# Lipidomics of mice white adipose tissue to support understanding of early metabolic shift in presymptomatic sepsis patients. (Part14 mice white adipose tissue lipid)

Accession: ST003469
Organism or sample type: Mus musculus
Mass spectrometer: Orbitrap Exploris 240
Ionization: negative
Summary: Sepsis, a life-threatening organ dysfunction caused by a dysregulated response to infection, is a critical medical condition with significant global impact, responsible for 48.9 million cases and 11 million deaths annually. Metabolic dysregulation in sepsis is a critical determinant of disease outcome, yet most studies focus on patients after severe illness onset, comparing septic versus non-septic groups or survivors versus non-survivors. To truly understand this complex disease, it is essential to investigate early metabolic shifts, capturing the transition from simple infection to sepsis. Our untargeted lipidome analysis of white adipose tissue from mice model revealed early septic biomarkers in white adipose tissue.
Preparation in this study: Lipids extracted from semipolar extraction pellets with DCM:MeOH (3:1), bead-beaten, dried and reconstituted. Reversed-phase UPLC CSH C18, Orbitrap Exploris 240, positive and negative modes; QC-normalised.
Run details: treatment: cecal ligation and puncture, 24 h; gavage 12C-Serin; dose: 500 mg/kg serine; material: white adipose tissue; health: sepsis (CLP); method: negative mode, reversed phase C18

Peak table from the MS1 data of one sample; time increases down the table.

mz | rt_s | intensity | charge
1358.186 | 868 | 2.0e5 | 1
1173.290 | 868 | 1.9e5 | -
299.044 | 868 | 1.7e5 | -
875.145 | 868 | 1.6e5 | 1
877.216 | 868 | 1.6e5 | 1
1451.265 | 868 | 1.5e5 | -
1025.250 | 868 | 1.5e5 | -
644.851 | 868 | 1.5e5 | -
1264.142 | 868 | 1.4e5 | 1
1427.116 | 868 | 1.4e5 | -
650.868 | 868 | 1.3e5 | -
1179.176 | 868 | 1.3e5 | -
1293.225 | 869 | 5.2e5 | 1
1481.203 | 869 | 4.0e5 | 1
1494.265 | 869 | 3.5e5 | 1
1340.267 | 869 | 3.0e5 | 1
1408.324 | 869 | 1.9e5 | 1
203.074 | 869 | 1.6e5 | -
201.071 | 869 | 1.3e5 | -
1484.235 | 870 | 1.0e6 | 1
1474.206 | 870 | 8.8e5 | 1
692.619 | 870 | 8.3e5 | -
873.705 | 870 | 1.1e5 | -
709.610 | 871 | 2.0e5 | -
1285.193 | 873 | 3.2e5 | 1
1361.208 | 874 | 3.0e5 | 1
1283.194 | 874 | 2.0e5 | -
1382.110 | 874 | 1.7e5 | 1
502.138 | 874 | 1.5e5 | -
219.845 | 874 | 3.1e5 | -
207.837 | 874 | 3.1e5 | -
205.840 | 874 | 2.9e5 | -
221.842 | 874 | 2.1e5 | -
229.921 | 874 | 2.0e5 | -
263.889 | 874 | 1.8e5 | -
1374.080 | 874 | 1.5e5 | 1
221.889 | 874 | 1.3e5 | -
303.939 | 874 | 1.2e5 | -
231.918 | 874 | 1.2e5 | -
219.892 | 874 | 1.2e5 | -
299.002 | 874 | 1.2e5 | -
297.869 | 874 | 1.2e5 | -
500.784 | 875 | 3.9e5 | 1
231.932 | 875 | 3.7e5 | -
261.892 | 875 | 2.7e5 | -
215.868 | 875 | 2.3e5 | -
352.853 | 875 | 1.9e5 | -
239.949 | 875 | 1.8e5 | -
225.897 | 875 | 1.8e5 | -
217.866 | 875 | 1.8e5 | -
1444.077 | 875 | 1.5e5 | 1
367.906 | 875 | 1.4e5 | -
313.968 | 875 | 1.2e5 | -
271.921 | 875 | 1.1e5 | -
1157.167 | 876 | 8.1e5 | 1
1161.165 | 876 | 4.1e5 | 1
1311.200 | 876 | 3.0e5 | -
1284.196 | 876 | 2.5e5 | -
1313.211 | 876 | 1.8e5 | 1
420.841 | 876 | 1.2e5 | -
1330.172 | 876 | 4.4e5 | 1
1027.160 | 876 | 1.8e5 | -
1350.231 | 877 | 8.4e5 | 1
1332.170 | 877 | 8.1e5 | 1
1331.305 | 877 | 6.7e5 | 1
1233.257 | 877 | 5.6e5 | 1
1360.262 | 877 | 3.0e5 | -
1357.159 | 877 | 1.3e5 | -
1403.217 | 877 | 1.2e5 | -
1366.280 | 877 | 1.2e5 | -
1097.201 | 878 | 2.9e5 | 1
1301.246 | 878 | 2.1e5 | 1
1383.297 | 878 | 2.1e5 | 1
1225.226 | 878 | 1.8e5 | 1
1026.163 | 878 | 1.4e5 | -
1223.227 | 878 | 1.3e5 | 1
1381.299 | 878 | 1.2e5 | 1
224.027 | 882 | 1.0e6 | 1
1486.354 | 882 | 1.0e6 | 1
297.047 | 882 | 8.4e5 | -
225.025 | 882 | 7.7e5 | -
680.619 | 882 | 6.6e5 | 1
1295.223 | 882 | 6.1e5 | 1
1293.225 | 882 | 4.5e5 | -
240.059 | 882 | 3.5e5 | -
241.056 | 882 | 3.3e5 | -
387.097 | 882 | 2.2e5 | 1
1495.362 | 882 | 1.8e5 | 1
1471.123 | 882 | 1.6e5 | -
670.591 | 882 | 1.5e5 | 1
877.215 | 882 | 1.2e5 | -
1101.271 | 882 | 1.1e5 | 1
203.074 | 882 | 1.1e5 | -
202.079 | 882 | 1.1e6 | -
1397.237 | 882 | 4.8e5 | 1
1307.186 | 882 | 4.3e5 | -
1173.290 | 882 | 3.5e5 | 1
203.087 | 882 | 2.9e5 | -
298.047 | 882 | 1.8e5 | -
951.234 | 882 | 1.7e5 | 1
576.863 | 882 | 1.6e5 | -
1247.309 | 882 | 1.3e5 | 1
1482.342 | 882 | 1.2e5 | 1
1220.133 | 883 | 4.8e5 | -
743.139 | 884 | 3.9e5 | 1
1452.262 | 885 | 1.3e5 | 1
1296.170 | 885 | 1.3e5 | 1
1298.173 | 886 | 2.5e5 | 1
1435.213 | 886 | 1.2e5 | -
1437.208 | 886 | 1.2e5 | 1
303.939 | 886 | 1.2e5 | -
205.840 | 887 | 2.1e5 | -
784.403 | 888 | 3.7e5 | 1
713.575 | 888 | 2.8e5 | 1
794.432 | 888 | 2.5e5 | 1
207.837 | 888 | 2.2e5 | -
1278.101 | 888 | 1.3e5 | -
217.866 | 888 | 1.3e5 | -
219.845 | 889 | 2.7e5 | -
261.892 | 889 | 2.5e5 | -
221.842 | 889 | 1.8e5 | -
263.889 | 889 | 1.8e5 | -
229.921 | 889 | 1.7e5 | -
215.868 | 889 | 1.6e5 | -
502.138 | 889 | 1.6e5 | 1
231.917 | 889 | 1.3e5 | -
271.921 | 889 | 1.2e5 | -
1174.289 | 889 | 1.6e5 | 1
1173.289 | 890 | 1.3e5 | -
1302.246 | 891 | 2.6e5 | 1
1301.247 | 891 | 1.9e5 | -
1224.227 | 891 | 1.5e5 | -
1223.226 | 891 | 1.2e5 | -
1414.223 | 891 | 7.6e5 | 1
1187.250 | 891 | 7.2e5 | 1
1406.192 | 891 | 5.0e5 | 1
1424.251 | 891 | 4.6e5 | 1
1405.325 | 891 | 3.9e5 | 1
1098.202 | 891 | 3.2e5 | 1
1097.201 | 891 | 2.9e5 | -
1404.190 | 891 | 2.4e5 | 1
1225.226 | 891 | 2.1e5 | 1
1157.168 | 892 | 9.4e5 | 1
1086.129 | 892 | 1.8e5 | 1
1440.193 | 892 | 1.7e5 | -
1025.162 | 892 | 1.3e5 | -
1313.212 | 892 | 1.2e5 | 1
1368.148 | 893 | 1.5e5 | -
239.060 | 894 | 1.0e6 | -
313.078 | 894 | 7.4e5 | 1
224.027 | 894 | 5.4e5 | -
297.047 | 894 | 5.1e5 | -
225.025 | 894 | 3.9e5 | -
1441.192 | 894 | 1.8e5 | 1
1249.308 | 894 | 1.4e5 | 1
240.059 | 894 | 1.3e5 | -
298.047 | 894 | 1.2e5 | -
1247.309 | 894 | 1.2e5 | 1
1337.269 | 895 | 3.6e5 | 1
694.635 | 896 | 7.0e5 | 1
684.607 | 896 | 2.1e5 | 1
711.625 | 896 | 1.5e5 | 1
261.892 | 899 | 2.5e5 | -
219.845 | 899 | 2.3e5 | -
263.889 | 899 | 1.6e5 | -
303.939 | 899 | 1.1e5 | -
1097.201 | 899 | 1.3e5 | -
1302.245 | 899 | 1.2e5 | 1
215.868 | 900 | 1.6e5 | -
1098.202 | 900 | 1.6e5 | 1
221.842 | 900 | 1.5e5 | -
205.840 | 901 | 2.3e5 | -
1372.194 | 901 | 1.9e5 | 1
229.921 | 901 | 1.4e5 | -
1371.200 | 901 | 1.3e5 | -
207.837 | 902 | 2.3e5 | -
502.138 | 902 | 1.5e5 | 1
217.865 | 902 | 1.1e5 | -
1489.241 | 904 | 1.5e5 | 1
745.138 | 905 | 1.3e5 | 1
239.060 | 906 | 6.4e5 | -
313.078 | 906 | 4.7e5 | 1
224.027 | 906 | 3.1e5 | -
225.025 | 906 | 2.6e5 | -
297.047 | 906 | 2.6e5 | -
1493.235 | 907 | 1.2e5 | 1
1488.238 | 907 | 1.2e5 | -
205.840 | 910 | 2.1e5 | -
303.939 | 910 | 1.2e5 | -
229.920 | 910 | 1.5e5 | -
207.837 | 911 | 2.3e5 | -
1421.949 | 912 | 1.6e5 | 1
261.892 | 913 | 2.4e5 | 1
502.138 | 913 | 1.7e5 | 1
1447.965 | 915 | 7.7e5 | 1
1469.946 | 915 | 2.1e5 | 1
224.027 | 916 | 1.8e5 | -
297.047 | 916 | 1.5e5 | 1
225.025 | 916 | 1.3e5 | -
303.939 | 923 | 1.1e5 | -
